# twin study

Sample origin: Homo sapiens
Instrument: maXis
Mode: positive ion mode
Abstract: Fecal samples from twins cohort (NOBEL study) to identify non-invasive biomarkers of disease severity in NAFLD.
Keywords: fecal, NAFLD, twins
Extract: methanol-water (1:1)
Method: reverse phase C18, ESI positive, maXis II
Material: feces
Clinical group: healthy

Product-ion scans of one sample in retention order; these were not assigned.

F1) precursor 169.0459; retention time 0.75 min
169.047 100.0, 162.990 7.7, 151.046 7.3,
150.057 9.6, 120.076 7.0, 115.033 18.2,
113.005 9.9, 97.988 17.2, 93.064 7.0,
83.085 20.8

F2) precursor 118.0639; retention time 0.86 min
118.065 100.0, 96.579 5.8, 95.506 7.8,
91.051 17.4

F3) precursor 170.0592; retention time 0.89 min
170.059 100.0, 142.066 17.4, 130.063 8.7,
81.069 10.1

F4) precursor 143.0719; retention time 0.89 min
143.071 100.0, 128.049 9.8, 125.980 12.3,
125.095 11.8, 117.066 13.7, 116.060 9.8,
115.053 22.5, 102.061 14.2, 98.092 14.2,
90.948 14.7

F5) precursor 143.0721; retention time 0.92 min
143.072 100.0, 117.066 23.2, 91.051 9.1

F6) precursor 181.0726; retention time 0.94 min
181.073 100.0, 168.029 4.7, 166.048 3.9,
165.100 4.9, 165.058 6.6, 159.964 8.6,
158.969 4.1, 156.086 5.3, 141.949 4.5,
139.125 14.2, 135.105 6.8, 134.097 4.9,
131.971 9.1, 125.050 3.1, 124.050 34.8,
123.093 4.7, 123.037 4.1, 121.059 4.1,
107.061 7.6, 104.062 7.0, 83.081 4.3

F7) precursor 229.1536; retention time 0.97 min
229.155 58.9, 224.028 6.5, 211.107 12.2,
209.058 11.4, 205.039 9.2, 205.015 11.4,
183.142 9.6, 181.066 4.8, 173.030 6.1,
170.130 12.7, 170.055 8.3, 161.103 10.0,
158.101 10.9, 157.077 10.0, 140.071 15.7,
118.074 9.2, 117.071 13.1, 116.070 78.2,
112.041 14.0, 110.072 7.4, 107.088 9.6,
102.016 4.8, 90.947 7.9, 88.036 8.3,
86.095 100.0, 84.046 12.2

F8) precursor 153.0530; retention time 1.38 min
153.056 12.6, 135.038 8.3, 110.061 9.2,
107.048 100.0, 95.083 14.1, 94.033 9.8,
84.042 6.5

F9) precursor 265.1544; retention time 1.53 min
263.176 14.9, 256.079 10.8, 249.119 9.0,
248.246 6.0, 243.040 9.0, 239.035 10.1,
237.152 8.2, 235.063 8.6, 232.054 9.7,
231.077 12.3, 228.156 10.4, 227.131 9.3,
225.131 8.2, 222.021 6.3, 220.144 9.7,
220.115 7.5, 219.229 10.1, 219.149 25.0,
204.097 8.2, 201.135 9.3, 197.084 14.6,
191.103 6.0, 181.088 11.2, 170.003 11.6,
169.046 9.0, 163.112 9.3, 160.086 6.3,
149.133 7.1, 133.105 10.1, 132.990 5.6,
130.062 9.0, 129.100 6.7, 121.078 13.8,
120.079 100.0, 102.058 9.3

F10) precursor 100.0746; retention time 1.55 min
100.076 100.0, 93.001 15.7, 89.007 19.4

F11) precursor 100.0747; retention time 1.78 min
100.075 100.0, 82.063 5.3

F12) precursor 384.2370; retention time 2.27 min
384.232 11.1, 382.180 4.4, 380.221 6.9,
370.849 4.5, 368.179 4.6, 365.161 4.7,
357.815 4.5, 342.224 5.1, 341.217 39.3,
323.203 5.1, 314.170 7.7, 310.179 4.6,
293.152 4.8, 286.181 5.5, 282.145 5.9,
279.099 5.1, 265.806 4.6, 244.163 23.6,
215.140 10.4, 201.127 14.6, 201.090 4.7,
197.130 5.0, 185.130 14.0, 180.022 5.5,
173.126 36.7, 173.092 7.4, 165.056 4.8,
157.129 13.5, 147.113 6.7, 130.051 9.8,
116.072 12.5, 110.071 8.2, 102.053 4.5,
87.100 9.4, 86.096 100.0, 84.084 6.2

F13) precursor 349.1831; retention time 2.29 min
349.186 100.0, 347.163 6.5, 347.072 8.2,
333.117 8.2, 331.657 6.3, 331.138 8.4,
322.129 7.0, 318.664 8.9, 318.183 7.7,
294.164 7.0, 290.144 6.3, 287.809 9.6,
276.096 6.5, 261.038 7.7, 238.110 8.9,
235.108 8.9, 234.109 6.3, 233.069 7.7,
222.078 6.7, 216.109 11.3, 202.130 9.4,
195.128 7.5, 188.071 7.5, 187.093 9.6,
184.142 7.5, 183.099 9.6, 175.116 13.3,
171.110 6.0, 170.102 8.0, 162.974 6.7,
162.097 7.5, 161.110 6.0, 153.002 7.2,
116.070 17.6, 110.074 6.3, 86.094 17.8

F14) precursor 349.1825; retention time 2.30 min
349.181 100.0, 331.124 5.8, 263.154 6.2,
254.078 5.5, 249.108 5.5, 248.096 7.3,
239.063 5.8, 230.089 5.5, 215.030 6.0,
211.075 6.4, 206.131 6.0, 202.120 7.9,
202.006 6.6, 194.069 6.0, 186.106 5.5,
181.100 7.0, 175.117 5.8, 175.091 6.2,
169.096 7.9, 166.061 7.3, 166.042 5.5,
155.007 5.5, 146.094 5.3, 145.953 7.0,
145.093 5.3, 139.040 6.6, 138.050 6.4,
136.075 11.1, 129.069 5.3, 127.088 5.8,
123.069 6.6, 116.071 12.4, 115.052 6.2,
114.057 6.0, 112.083 7.0, 109.075 8.1

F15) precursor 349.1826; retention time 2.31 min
349.180 100.0, 347.203 13.3, 347.131 21.5,
330.206 14.2, 327.111 12.0, 291.138 15.5,
287.184 16.7, 275.061 16.3, 271.101 13.3,
265.054 12.4, 231.119 13.3, 230.112 18.5,
215.046 11.6, 213.133 23.2, 211.091 11.6,
204.068 11.6, 201.114 12.0, 201.071 15.0,
198.081 15.0, 193.095 11.6, 191.088 18.5,
187.043 21.5, 180.107 12.0, 177.129 14.2,
172.114 12.0, 171.109 12.0, 170.094 12.0,
170.071 12.9, 157.025 16.3, 155.088 14.2,
147.074 18.5, 144.082 12.9, 136.076 25.8,
120.082 15.9, 114.090 13.7, 99.103 14.2

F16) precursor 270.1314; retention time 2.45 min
270.131 100.0, 254.076 8.3, 251.123 9.3,
241.918 14.8, 241.038 30.7, 240.135 9.7,
238.166 10.7, 223.055 11.7, 223.025 15.9,
207.062 8.6, 202.017 8.3, 201.080 8.6,
189.165 9.0, 188.026 10.7, 186.046 9.0,
183.055 7.6, 181.046 9.0, 173.087 7.9,
169.070 9.3, 169.026 10.3, 166.072 7.2,
165.066 9.3, 161.111 6.9, 158.961 8.6,
156.075 11.4, 154.047 11.0, 149.993 7.2,
149.058 14.8, 146.166 9.0, 129.033 11.0,
125.090 7.6, 121.066 9.0, 110.077 14.8,
102.967 7.6, 97.105 9.0, 91.053 7.9

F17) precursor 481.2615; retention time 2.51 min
481.262 100.0, 479.262 20.8, 461.779 2.1,
396.223 2.3, 378.168 2.9, 366.186 2.1,
360.098 2.5, 348.162 6.8, 337.124 2.1,
314.150 2.6, 277.137 2.3, 277.067 2.4,
272.120 3.0, 269.158 9.1, 250.131 2.7,
223.118 2.1, 223.065 2.8, 216.101 3.1,
215.136 4.5, 211.124 2.2, 197.127 3.3,
194.081 2.1, 188.077 2.2, 187.106 6.3,
179.086 2.2, 178.079 2.8, 164.060 2.3,
138.095 2.3, 125.069 2.8, 111.071 3.5,
110.070 34.9, 103.052 2.3, 93.071 2.9,
86.094 7.4, 84.044 2.1, 83.058 2.2

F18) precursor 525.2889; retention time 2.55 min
525.291 100.0, 523.749 7.1, 523.258 7.1,
522.364 9.0, 476.764 6.9, 474.914 6.1,
474.730 8.0, 396.132 6.1, 370.198 9.0,
324.130 9.0, 312.192 16.5, 286.122 6.9,
265.100 6.9, 262.099 6.1, 257.130 8.0,
257.088 7.8, 253.113 5.9, 236.087 6.1,
234.069 5.9, 221.125 6.1, 213.125 7.6,
202.082 8.4, 194.094 6.1, 194.032 6.1,
185.165 9.6, 165.069 8.4, 164.071 6.3,
160.093 6.7, 155.081 8.2, 147.028 6.7,
138.093 7.1, 131.121 6.1, 121.060 5.9,
120.082 8.0, 114.065 6.3, 86.097 14.5

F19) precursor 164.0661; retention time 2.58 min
164.067 100.0, 151.095 1.9, 130.052 4.2,
124.052 2.4, 123.044 6.9, 117.045 3.6,
91.053 2.5, 84.080 1.8

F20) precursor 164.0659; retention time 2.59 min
164.066 100.0, 158.060 6.1, 140.950 4.9,
130.051 4.3, 129.045 6.1, 124.055 4.9,
123.048 6.1, 115.054 5.3, 109.063 6.3,
77.038 5.9

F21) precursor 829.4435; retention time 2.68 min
829.441 100.0, 817.102 2.9, 811.478 1.9,
808.473 1.9, 787.085 2.0, 760.762 2.9,
730.591 1.9, 728.370 1.9, 697.224 2.1,
543.219 2.4, 496.251 2.7, 493.191 1.9,
490.222 1.9, 432.701 2.1, 403.205 2.0,
390.128 1.9, 349.182 2.1, 341.103 2.1,
318.097 1.9, 301.156 2.0, 294.116 2.1,
278.076 2.2, 276.122 1.9, 259.069 2.2,
221.134 2.7, 208.164 2.4, 206.050 1.9,
203.150 2.0, 190.098 1.9, 187.145 2.0,
159.077 2.2, 152.019 2.2, 136.073 2.9,
133.085 3.3, 130.068 1.9, 89.063 3.9

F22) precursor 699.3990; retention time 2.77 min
697.365 17.6, 696.867 20.7, 696.366 26.2,
569.311 4.8, 525.292 9.1, 481.261 7.1,
393.211 6.1, 375.199 13.5, 351.208 4.8,
349.189 8.2, 331.178 7.9, 321.122 5.7,
283.172 11.2, 261.132 7.2, 251.083 8.2,
244.126 4.9, 243.126 8.8, 239.148 11.2,
225.114 6.1, 221.137 9.2, 199.097 10.1,
177.110 20.5, 175.095 7.3, 155.067 10.9,
151.092 7.1, 137.059 8.2, 134.087 9.0,
133.085 80.2, 131.069 4.9, 113.057 5.8,
112.045 5.1, 107.068 7.7, 89.058 100.0,
87.041 13.9, 86.094 5.8, 81.033 5.4

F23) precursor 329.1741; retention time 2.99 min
329.175 100.0, 327.193 10.0, 312.252 16.8,
283.089 10.4, 275.150 12.0, 269.137 10.0,
265.124 11.2, 261.154 16.0, 261.121 10.0,
253.990 13.2, 251.136 18.4, 250.131 12.0,
249.145 12.0, 239.122 12.0, 235.115 17.2,
233.103 14.8, 231.104 13.2, 215.105 11.6,
213.087 12.8, 209.094 16.4, 195.080 15.2,
193.070 17.6, 168.090 10.4, 152.062 10.4,
148.082 17.6, 147.080 18.0, 147.043 10.0,
145.065 13.6, 144.044 9.6, 137.061 9.6,
133.102 13.2, 131.085 27.6, 120.082 9.6,
118.056 10.4, 117.040 11.6, 97.065 10.4

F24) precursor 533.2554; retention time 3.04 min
533.256 49.7, 496.275 3.2, 410.183 35.9,
409.178 100.0, 394.155 8.8, 364.179 9.5,
350.166 5.1, 349.156 13.1, 348.147 15.9,
347.138 4.5, 346.182 3.7, 336.152 4.7,
335.139 15.4, 334.133 10.0, 320.130 3.4,
307.108 3.1, 305.109 3.7, 291.113 4.6,
259.121 6.8, 258.107 3.1, 255.091 4.4,
247.123 7.0, 245.105 4.0, 244.118 4.3,
236.132 3.1, 235.125 7.1, 234.110 3.1,
233.107 3.6, 232.095 5.8, 231.093 3.4,
219.090 3.9, 198.132 3.2, 156.073 3.1,
152.076 4.2, 121.060 3.0, 84.082 3.4

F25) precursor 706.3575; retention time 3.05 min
706.365 39.6, 591.324 6.4, 525.264 5.5,
460.208 6.4, 459.215 42.4, 458.208 100.0,
450.295 7.6, 399.205 5.7, 398.188 13.1,
385.221 5.7, 385.144 7.0, 343.172 5.9,
340.183 6.1, 338.166 7.8, 337.170 6.6,
326.164 15.2, 325.151 11.7, 301.122 6.2,
299.051 7.4, 288.113 5.7, 283.132 5.9,
281.122 7.8, 278.081 7.6, 264.139 5.9,
243.103 5.9, 239.101 6.1, 224.133 7.0,
220.091 12.1, 204.081 5.7, 201.126 6.4,
183.122 6.6, 164.073 9.8, 147.114 6.2,
136.090 6.1, 136.074 8.0, 116.044 5.7

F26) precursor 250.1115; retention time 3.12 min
250.114 68.2, 225.990 3.0, 218.237 2.5,
215.024 2.6, 203.054 2.9, 194.111 3.0,
194.044 8.2, 184.040 2.3, 183.052 8.5,
182.050 100.0, 175.023 3.3, 167.028 3.2,
165.021 8.5, 152.056 9.2, 151.002 3.4,
146.043 4.3, 135.039 3.2, 134.045 25.7,
126.968 2.5, 121.048 4.7

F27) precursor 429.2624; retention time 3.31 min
429.264 100.0, 427.378 7.3, 427.248 60.6,
424.202 6.1, 407.064 6.7, 373.230 7.3,
371.266 7.0, 367.342 5.8, 331.207 8.2,
324.145 8.8, 321.175 7.0, 314.244 9.1,
290.099 6.7, 281.223 6.7, 280.216 6.7,
261.223 6.7, 239.181 9.1, 226.103 7.3,
223.088 6.1, 219.169 7.0, 195.138 5.8,
194.094 6.1, 190.050 8.5, 185.135 8.5,
183.121 8.8, 179.011 6.4, 176.112 7.0,
175.105 6.4, 159.147 12.1, 155.088 7.3,
141.970 6.7, 141.064 6.1, 123.080 8.5,
96.089 8.8, 95.082 9.1, 81.069 10.6

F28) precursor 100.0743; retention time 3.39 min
100.075 100.0, 97.004 9.8, 88.020 10.6,
84.041 9.8

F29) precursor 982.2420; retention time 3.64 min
749.572 3.2, 376.293 4.1, 375.290 17.4,
359.285 3.1, 358.282 25.3, 357.279 100.0,
339.268 3.5, 215.178 2.5, 195.137 2.4,
175.147 2.5, 161.133 3.0, 135.116 2.1

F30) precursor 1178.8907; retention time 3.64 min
785.592 2.2, 767.582 3.6, 750.576 2.9,
749.572 6.4, 376.292 5.2, 375.289 20.2,
359.286 3.4, 358.282 24.9, 357.278 100.0,
339.269 4.1, 275.200 2.4, 247.168 2.9,
243.212 2.2, 215.179 3.7, 201.163 2.5,
195.137 2.4, 181.121 2.6, 175.147 2.7,
161.132 3.0, 147.116 2.1

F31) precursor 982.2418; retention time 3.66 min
749.579 3.6, 376.292 5.5, 375.289 21.5,
359.282 3.3, 358.283 19.7, 357.279 100.0,
339.269 2.7, 275.199 3.7, 257.223 2.7,
249.194 2.0, 215.179 3.4, 207.137 2.0,
201.162 5.0, 181.122 2.5, 176.154 2.8,
175.152 5.5, 163.143 2.2, 163.116 2.5,
161.134 3.2, 149.132 2.8, 121.099 3.2

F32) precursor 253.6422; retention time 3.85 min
252.059 8.6, 251.178 11.5, 245.137 11.5,
242.132 11.5, 241.133 6.3, 241.065 14.9,
238.142 9.7, 233.128 29.0, 232.108 10.4,
224.122 100.0, 221.963 9.7, 219.032 6.7,
215.119 26.8, 213.160 8.6, 211.143 11.2,
207.003 8.9, 205.115 11.9, 204.106 11.5,
201.044 8.2, 197.134 8.2, 196.110 34.2,
195.112 6.3, 194.103 9.3, 190.019 10.8,
187.104 26.8, 187.076 13.0, 181.105 7.8,
178.100 20.1, 175.027 6.7, 158.966 6.7,
157.016 11.5, 121.102 7.8, 114.999 7.1,
108.090 10.8, 95.084 7.4, 93.067 7.1

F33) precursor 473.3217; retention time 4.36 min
473.321 100.0, 471.305 13.8, 471.267 10.3,
426.219 9.0, 422.254 7.4, 413.309 8.3,
399.315 9.3, 381.253 8.7, 355.275 9.9,
353.244 7.7, 337.257 6.4, 301.215 5.8,
301.164 7.0, 263.246 5.4, 261.151 6.7,
252.976 8.7, 239.175 10.9, 230.047 6.7,
228.186 9.0, 211.153 8.7, 208.933 5.8,
197.128 6.4, 196.111 5.1, 185.135 7.4,
181.012 5.8, 177.084 7.7, 168.079 14.7,
164.103 10.3, 161.090 7.7, 146.094 7.7,
145.016 6.7, 122.025 8.0, 107.059 6.4,
95.052 6.4, 81.068 6.1, 81.050 8.7

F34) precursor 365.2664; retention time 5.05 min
365.268 100.0, 363.287 2.6, 363.252 4.9,
363.208 2.8, 351.157 2.1, 347.251 2.0,
227.175 2.6, 221.152 2.6, 220.012 2.9,
199.040 4.0, 121.099 3.0, 107.082 2.0,
86.094 2.9, 83.082 4.0

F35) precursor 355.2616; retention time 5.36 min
355.264 100.0, 353.166 4.7, 337.245 9.0,
313.331 6.4, 313.302 7.5, 282.267 4.7,
279.228 9.4, 263.224 5.5, 261.200 4.9,
259.173 8.1, 259.153 6.4, 251.207 7.1,
247.171 7.0, 246.159 4.7, 245.150 4.7,
241.194 8.5, 236.176 4.7, 229.154 6.6,
224.125 5.1, 219.116 5.6, 213.163 8.8,
193.133 5.8, 192.155 4.5, 184.121 4.9,
183.123 5.8, 175.118 5.3, 173.125 6.2,
170.098 5.5, 169.099 5.5, 163.149 7.7,
159.117 7.9, 142.075 6.6, 130.066 4.5,
119.079 4.7, 86.095 4.5, 81.069 7.3

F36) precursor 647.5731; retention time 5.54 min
348.282 4.9, 347.269 12.8, 346.271 45.7,
345.236 4.9, 325.294 16.2, 324.289 100.0,
324.242 3.7, 321.240 3.7, 321.170 3.3,
307.268 11.4, 306.274 3.7, 263.233 6.3,
241.181 2.4, 215.096 2.2, 179.150 4.1,
163.149 3.4, 109.102 6.4, 97.099 3.4,
95.082 4.2, 85.105 2.2, 81.066 4.5

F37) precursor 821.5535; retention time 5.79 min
821.557 100.0, 818.613 2.3, 765.553 2.2,
764.554 1.4, 746.541 1.7, 728.570 1.3,
728.497 1.4, 489.954 1.0, 469.802 1.0,
465.265 1.4, 449.288 1.3, 432.285 3.1,
431.276 16.8, 414.278 1.3, 413.266 12.9,
412.194 1.0, 377.249 1.2, 374.271 1.6,
373.268 1.7, 357.265 1.9, 356.264 6.6,
356.221 1.1, 355.262 8.2, 319.246 1.4,
274.195 1.0, 260.160 1.5, 255.209 1.3,
254.200 1.4, 245.152 1.4, 239.179 1.8,
216.158 1.2, 213.157 2.6, 210.140 1.2,
209.138 1.3, 179.932 1.0, 145.098 1.2

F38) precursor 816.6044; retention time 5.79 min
816.598 6.5, 782.576 4.7, 764.547 5.3,
763.545 12.4, 748.550 3.9, 746.545 10.8,
745.544 9.7, 727.529 7.1, 709.517 6.5,
474.724 4.1, 432.282 6.7, 431.279 27.5,
414.269 6.3, 413.265 16.4, 391.286 4.5,
374.284 6.5, 373.277 8.0, 356.267 22.4,
356.222 4.2, 355.264 100.0, 278.207 3.9,
273.182 7.7, 259.176 5.1, 254.215 4.7,
251.063 3.9, 224.110 3.9, 215.181 5.9,
213.159 6.2, 199.145 10.4, 189.157 5.1,
175.149 4.5, 173.130 4.7, 156.093 4.1,
147.116 6.1, 135.120 7.4, 133.099 6.5

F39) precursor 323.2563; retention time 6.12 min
323.260 100.0, 308.253 10.6, 305.310 11.6,
268.199 17.6, 261.894 12.6, 205.193 8.5,
201.163 11.6, 197.080 8.0, 186.975 19.6,
133.093 19.6, 128.936 16.6, 113.059 10.1,
95.048 13.1

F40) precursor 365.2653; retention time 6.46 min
365.265 100.0, 306.243 5.5, 306.211 6.7,
305.283 8.2, 305.241 25.0, 294.317 5.2,
277.196 7.3, 267.048 5.2, 159.997 4.3,
151.156 5.5, 130.061 7.9, 126.064 10.4,
121.099 15.2, 118.084 6.7, 85.099 11.0,
83.007 7.6
